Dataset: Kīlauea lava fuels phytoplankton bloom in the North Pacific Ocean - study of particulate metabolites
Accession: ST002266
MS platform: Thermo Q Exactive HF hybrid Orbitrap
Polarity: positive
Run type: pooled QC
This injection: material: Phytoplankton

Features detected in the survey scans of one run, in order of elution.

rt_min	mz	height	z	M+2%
11.49	160.984	3.6e4	-	-
11.49	113.060	3.4e4	-	-
11.49	225.987	3.1e4	-	-
11.49	171.100	3.1e4	-	-
11.50	234.132	4.7e4	-	-
11.50	181.072	3.1e4	-	-
11.51	143.011	2.5e5	-	-
11.51	246.659	1.9e5	2	-
11.51	331.284	1.2e5	1	-
11.51	226.146	1.1e5	-	-
11.51	101.980	9.2e4	-	-
11.51	313.274	6.5e4	-	-
11.51	415.237	5.9e4	-	-
11.51	101.769	3.6e4	-	-
11.51	239.237	3.6e4	-	-
11.51	304.385	3.4e4	-	-
11.51	210.035	3.1e4	-	-
11.52	101.981	6.7e4	-	-
11.52	122.620	4.4e4	-	-
11.52	145.075	4.1e4	-	-
11.52	304.300	3.4e4	-	-
11.52	110.082	3.4e4	-	-
11.52	218.975	3.3e4	-	-
11.53	218.157	4.5e4	-	-
11.54	449.384	4.1e4	-	-
11.54	112.038	3.5e4	-	-
11.55	170.981	3.4e4	-	-
11.55	92.037	3.1e5	-	-
11.55	94.546	2.2e5	-	-
11.55	102.092	1.1e5	-	-
11.55	466.410	4.6e4	-	-
11.56	103.956	2.6e5	-	-
11.56	237.020	4.4e4	-	-
11.56	400.771	3.6e4	-	-
11.56	104.009	3.4e4	-	-
11.57	95.044	2.9e5	-	-
11.57	90.009	5.3e4	-	-
11.58	196.007	4.0e4	-	-
11.59	99.014	4.7e4	-	-
11.59	151.005	3.9e4	-	-
11.60	90.009	4.8e4	-	-
11.60	133.033	3.2e4	-	-
11.61	101.769	4.5e4	-	-
11.61	102.301	4.1e4	-	-
11.61	334.872	4.0e4	-	-
11.61	144.532	3.5e4	-	-
11.61	448.290	3.4e4	-	-
11.61	94.546	2.4e5	-	-
11.61	163.991	3.9e4	-	-
11.61	111.024	3.5e4	-	-
11.61	115.059	3.2e4	-	-
11.62	166.899	3.7e4	-	-
11.63	95.044	3.3e5	-	-
11.63	101.980	1.5e5	-	-
11.63	144.890	9.4e4	-	-
11.63	122.476	9.2e4	-	-
11.63	109.959	8.0e4	-	-
11.63	213.924	6.1e4	-	-
11.63	138.931	5.4e4	-	-
11.63	146.886	4.2e4	-	-
11.64	102.088	1.5e5	-	-
11.64	145.073	1.0e5	-	-
11.64	122.618	9.6e4	-	-
11.64	110.080	8.6e4	-	-
11.64	324.326	6.2e4	-	-
11.64	214.253	6.0e4	-	-
11.64	139.103	5.7e4	-	-
11.64	147.073	4.6e4	-	-
11.64	167.125	3.9e4	-	-
11.64	718.022	3.6e4	-	-
11.64	249.185	3.1e4	-	-
11.64	155.091	3.1e4	-	-
11.65	132.035	8.8e4	-	-
11.65	146.021	4.7e4	-	-
11.65	183.034	3.6e4	-	-
11.65	276.989	3.5e4	-	-
11.65	248.952	3.1e4	-	-
11.66	145.076	3.8e4	-	-
11.66	122.620	3.8e4	-	-
11.66	267.918	3.4e4	-	-
11.66	154.888	3.3e4	-	-
11.66	110.082	3.2e4	-	-
11.67	99.014	3.6e4	-	-
11.69	129.040	5.8e4	-	-
11.69	337.857	5.1e4	-	-
11.69	383.839	3.5e4	-	-
11.71	256.264	2.7e5	1	-
11.71	203.931	3.5e4	-	-
11.72	170.027	3.2e4	-	-
11.73	92.037	3.4e5	1	-
11.73	90.009	5.2e4	-	-
11.73	284.295	3.4e4	-	-
11.73	200.012	3.2e4	-	-
11.74	112.018	4.5e5	-	-
11.74	95.044	2.8e5	-	-
11.75	448.291	4.2e4	-	-
11.75	115.964	3.4e4	-	-
11.75	262.968	3.4e4	-	-
11.75	98.014	3.3e4	-	-
11.76	146.887	3.6e4	-	-
11.78	251.047	6.9e4	-	-
11.78	524.453	6.7e4	-	-
11.78	504.310	5.2e4	-	-
11.78	507.426	3.6e4	-	-
11.79	476.280	3.4e5	1	12
11.79	481.235	8.8e4	-	-
11.79	99.014	5.3e4	-	-
11.79	459.253	5.2e4	-	-
11.79	256.983	3.5e4	-	-
11.79	441.242	1.8e5	1	19
11.79	132.035	8.5e4	-	-
11.80	128.536	4.5e4	-	-
11.81	112.038	3.2e4	-	-
11.82	100.113	1.9e5	-	-
11.82	174.128	5.7e4	-	-
11.82	140.143	3.2e4	-	-
11.83	160.023	3.9e4	-	-
11.83	417.703	3.5e4	-	-
11.84	132.035	8.3e4	-	-
11.84	108.081	3.4e4	-	-
11.84	230.915	3.3e4	-	-
11.87	130.533	6.4e5	-	-
11.87	132.531	2.8e5	-	-
11.87	95.050	1.3e5	-	-
11.87	105.045	1.1e5	-	-
11.87	224.988	5.0e4	-	-
11.87	180.574	4.6e4	-	-
11.87	132.056	4.1e4	-	-
11.87	359.745	3.6e4	-	-
11.87	248.952	3.3e4	-	-
11.87	282.857	3.1e4	-	-
11.88	358.368	6.2e4	-	-
11.88	344.810	4.1e4	-	-
11.89	94.066	1.9e5	-	-
11.89	113.060	4.4e4	-	-
11.89	219.047	1.1e5	-	-
11.89	213.925	6.4e4	-	-
11.89	138.932	3.9e4	-	-
11.89	146.887	3.9e4	-	-
11.89	213.283	3.9e4	-	-
11.89	101.769	3.7e4	-	-
11.90	171.138	3.6e5	1	-
11.90	102.089	8.4e4	-	-
11.90	145.075	5.9e4	-	-
11.90	99.014	5.3e4	-	-
11.90	214.256	5.1e4	-	-
11.90	110.082	4.9e4	-	-
11.91	403.306	2.4e5	1	-
11.91	409.314	5.2e4	-	-
11.91	381.842	3.2e4	-	-
11.92	112.520	3.7e4	-	-
11.93	340.321	7.3e4	-	-
11.94	282.279	2.6e5	1	-
11.94	112.038	3.5e4	-	-
11.94	134.096	3.2e4	-	-
11.95	303.884	3.0e5	-	-
11.95	535.839	2.7e5	1	-
11.95	494.812	2.5e5	-	-
11.95	228.933	2.2e5	-	-
11.95	170.469	1.2e5	-	-
11.95	190.983	7.1e4	-	-
11.95	113.518	6.2e4	-	-
11.95	512.823	5.9e4	-	-
11.95	492.817	5.8e4	-	-
11.95	533.843	4.9e4	-	-
11.95	270.910	4.8e4	-	-
11.95	287.397	4.8e4	-	-
11.95	302.886	4.7e4	-	-
11.95	531.844	3.7e4	-	-
11.95	304.385	3.5e4	-	-
11.95	190.058	3.5e4	-	-
11.95	227.935	3.4e4	-	-
11.95	212.446	3.4e4	-	-
11.95	249.939	3.1e4	-	-
11.96	99.014	4.1e4	-	-
11.96	200.991	4.0e4	-	-
11.97	179.126	3.1e4	-	-
11.97	95.044	3.2e5	-	-
11.97	180.574	3.7e4	-	-
11.99	196.007	4.2e4	-	-
11.99	349.789	3.4e4	-	-
11.99	102.092	1.4e5	-	-
11.99	219.975	3.9e4	-	-
11.99	565.467	3.2e4	-	-
12.00	128.107	5.3e4	-	-
12.01	582.494	4.8e4	-	-
12.03	109.959	3.2e4	-	-
12.04	122.618	5.5e4	-	-
12.04	230.248	3.4e4	-	-
12.04	122.620	3.3e4	-	-
12.04	145.076	3.2e4	-	-
12.04	417.703	3.2e4	-	-
12.05	230.916	4.0e4	-	-
12.07	115.059	3.3e4	-	-
12.09	210.035	3.3e4	-	-
12.11	95.044	2.6e5	-	-
12.12	248.148	3.9e4	-	-
12.12	101.769	3.9e4	-	-
12.12	376.342	3.6e4	-	-
12.12	102.301	3.5e4	-	-
12.12	144.532	3.2e4	-	-
12.12	141.091	3.2e4	-	-
12.12	359.316	2.0e5	1	-
12.12	105.045	1.1e5	-	-
12.12	341.305	9.2e4	-	-
12.12	267.268	4.3e4	-	-
12.13	260.675	2.3e5	2	-
12.13	240.161	1.5e5	2	-
12.13	102.092	1.2e5	-	-
12.13	443.268	7.3e4	-	-
12.13	486.243	4.3e4	-	-
12.14	176.071	3.1e4	-	-
12.15	246.955	4.0e4	-	-
12.16	102.092	1.1e5	-	-
12.16	90.009	3.3e4	-	-
12.17	383.839	3.3e4	-	-
12.17	276.989	3.1e4	-	-
12.17	132.035	7.6e4	-	-
12.17	304.690	3.4e4	-	-
12.18	110.522	5.9e5	-	-
12.18	123.548	4.3e4	-	-
12.19	90.526	3.4e5	-	-
12.19	390.313	4.2e4	-	-
12.19	226.991	3.6e4	-	-
12.19	285.984	3.4e4	-	-
12.20	124.087	2.9e5	-	-
12.21	102.092	1.2e5	-	-
12.22	428.337	6.1e4	-	-
12.23	202.003	7.3e4	-	-
12.23	95.044	2.8e5	-	-
12.23	209.987	2.7e5	-	-
12.23	309.326	3.6e4	-	-
12.23	354.337	3.4e4	-	-
12.23	167.107	3.4e4	-	-
12.24	101.980	1.0e5	-	-
12.24	319.937	5.0e4	-	-
12.25	155.107	3.3e4	-	-
12.25	442.757	3.2e4	-	-
12.26	130.533	3.8e5	-	-
12.26	112.018	2.5e5	-	-
12.27	110.522	5.7e5	-	-
12.27	132.035	5.8e4	-	-
12.27	101.769	3.4e4	-	-
12.28	102.088	7.8e4	-	-
12.29	99.014	3.5e4	-	-
12.31	132.035	5.4e4	-	-
12.32	110.522	5.2e5	-	-
12.33	256.264	3.1e4	-	-
12.34	110.522	5.7e5	-	-
12.35	190.983	4.5e4	-	-
12.35	90.009	3.9e4	-	-
12.36	98.512	3.2e5	-	-
12.36	303.884	2.0e5	-	-
12.36	535.839	1.3e5	1	-
12.36	494.812	1.2e5	-	-
12.36	228.933	1.1e5	-	-
12.36	170.469	1.0e5	-	-
12.36	132.035	6.2e4	-	-
12.36	196.550	3.8e4	-	-
12.36	270.910	3.6e4	-	-
12.36	180.574	3.4e4	-	-
12.36	254.986	3.1e4	-	-
12.37	119.069	4.1e5	-	-
12.37	90.526	3.2e5	-	-
12.38	95.044	3.3e5	-	-
12.38	95.050	1.2e5	-	-
12.38	122.476	5.6e4	-	-
12.38	213.924	5.4e4	-	-
12.38	214.252	4.0e4	-	-
12.39	284.295	2.7e5	1	-
12.39	102.092	1.3e5	-	-
12.39	101.980	7.8e4	-	-
12.39	131.035	5.5e4	-	-
12.42	332.331	3.1e4	-	-
12.43	129.555	9.1e4	-	-
12.43	183.945	3.4e4	-	-
12.45	335.860	3.1e4	-	-
12.46	326.840	1.1e5	-	-
12.46	143.562	5.0e4	-	-
12.48	197.993	3.4e4	-	-
12.49	95.044	3.7e5	-	-
12.50	97.515	4.1e4	-	-
12.51	143.060	3.1e5	-	-
12.51	218.937	6.1e4	-	-
12.51	110.522	5.3e5	-	-
12.51	125.038	1.3e5	-	-
12.51	140.143	3.2e4	-	-
12.52	102.092	1.2e5	-	-
12.52	90.526	3.0e5	-	-
12.52	105.045	1.2e5	-	-
12.52	144.892	5.8e4	-	-
12.52	122.619	4.9e4	-	-
12.52	214.256	4.6e4	-	-
12.53	124.087	3.0e5	-	-
12.53	101.071	1.9e5	-	-
12.53	152.036	7.5e4	-	-
12.54	130.533	3.6e5	-	-
12.54	171.100	3.3e4	-	-
12.55	310.310	4.9e4	-	-
12.55	107.086	3.4e4	-	-
12.55	213.283	3.1e4	-	-
12.56	102.088	1.1e5	-	-
12.56	145.074	8.2e4	-	-
12.56	122.618	7.6e4	-	-
12.56	125.045	6.1e4	-	-
12.56	214.254	5.9e4	-	-
12.56	213.922	4.3e4	-	-
12.56	139.104	3.8e4	-	-
12.56	110.081	3.7e4	-	-
12.56	147.074	3.6e4	-	-
12.56	101.769	3.5e4	-	-
12.56	303.884	3.3e4	-	-
12.56	144.532	3.2e4	-	-
12.57	98.512	3.4e5	-	-
12.57	102.301	3.7e4	-	-
12.58	90.526	3.0e5	-	-
12.60	144.890	5.5e4	-	-
12.60	101.981	7.3e4	-	-
12.60	293.930	6.1e4	-	-
12.60	291.933	5.0e4	-	-
12.60	122.477	4.9e4	-	-
12.60	214.256	3.6e4	-	-
12.60	396.824	3.3e4	-	-
12.61	228.196	5.6e4	-	-
12.61	226.180	3.6e4	-	-
12.63	303.884	5.5e4	-	-
12.63	244.957	3.4e4	-	-
12.63	224.971	5.4e4	-	-
12.64	211.984	1.6e5	-	-
12.64	143.562	5.2e4	-	-
12.65	201.011	6.5e4	-	-
12.66	102.092	1.2e5	-	-
12.66	105.045	1.1e5	-	-
12.66	394.827	4.3e4	-	-
12.66	197.993	3.1e4	-	-
12.67	101.071	1.9e5	-	-
12.68	535.839	6.8e4	-	-
12.68	132.035	4.9e4	-	-
12.68	228.933	4.0e4	-	-
12.68	417.703	3.5e4	-	-
12.69	170.469	3.8e4	-	-
12.70	674.463	5.1e5	1	13
12.70	657.437	9.4e4	1	-
12.70	297.279	9.1e4	-	-
12.70	601.373	5.7e4	-	-
12.70	267.123	3.4e4	-	-
12.71	545.311	8.8e4	1	-
12.71	489.248	4.3e4	-	-
12.71	323.185	3.9e4	-	-
12.71	360.311	3.5e4	-	-
12.71	679.418	3.1e4	-	-
12.72	135.044	3.6e4	-	-
12.73	244.191	4.8e4	-	-
12.73	226.180	3.4e4	-	-
12.74	384.347	2.8e5	1	-
12.74	338.342	2.5e5	1	-
12.74	228.196	1.0e5	-	-
12.74	104.037	6.6e4	-	-
12.75	95.044	3.1e5	-	-
12.75	102.092	1.0e5	-	-
12.75	101.071	1.8e5	-	-
12.83	304.690	3.6e4	-	-
12.85	112.018	4.1e5	-	-
12.85	95.044	3.0e5	-	-
12.85	170.469	6.1e4	-	-
12.85	226.991	3.1e4	-	-
12.86	303.884	1.6e5	-	-
12.86	535.838	1.5e5	-	-
12.86	494.812	1.3e5	-	-
12.86	228.933	1.1e5	-	-
12.86	244.957	9.4e4	-	-
12.86	132.035	7.1e4	-	-
12.86	190.983	6.7e4	-	-
12.86	246.954	5.7e4	-	-
12.86	133.530	4.4e4	-	-
12.86	185.965	4.3e4	-	-
12.86	209.013	3.1e4	-	-
12.87	474.313	1.0e5	1	-
12.87	113.518	3.7e4	-	-
12.88	130.533	3.5e5	-	-
12.88	101.980	1.0e5	-	-
12.88	144.890	8.6e4	-	-
12.88	122.476	7.8e4	-	-
12.88	213.925	5.3e4	-	-
12.88	146.887	3.9e4	-	-
12.88	109.960	3.9e4	-	-
12.88	138.932	3.7e4	-	-
12.88	114.092	3.4e5	-	-
12.88	105.045	1.2e5	-	-
12.89	102.088	7.7e4	-	-
12.89	145.072	6.1e4	-	-
12.89	122.617	5.1e4	-	-
12.89	102.092	1.1e5	-	-
12.91	110.522	5.2e5	-	-
12.91	98.512	2.9e5	-	-
12.91	419.700	3.6e4	-	-
12.94	267.918	3.6e4	-	-
12.94	371.315	6.3e4	-	-
12.95	98.512	3.1e5	-	-
12.96	336.869	3.7e4	-	-
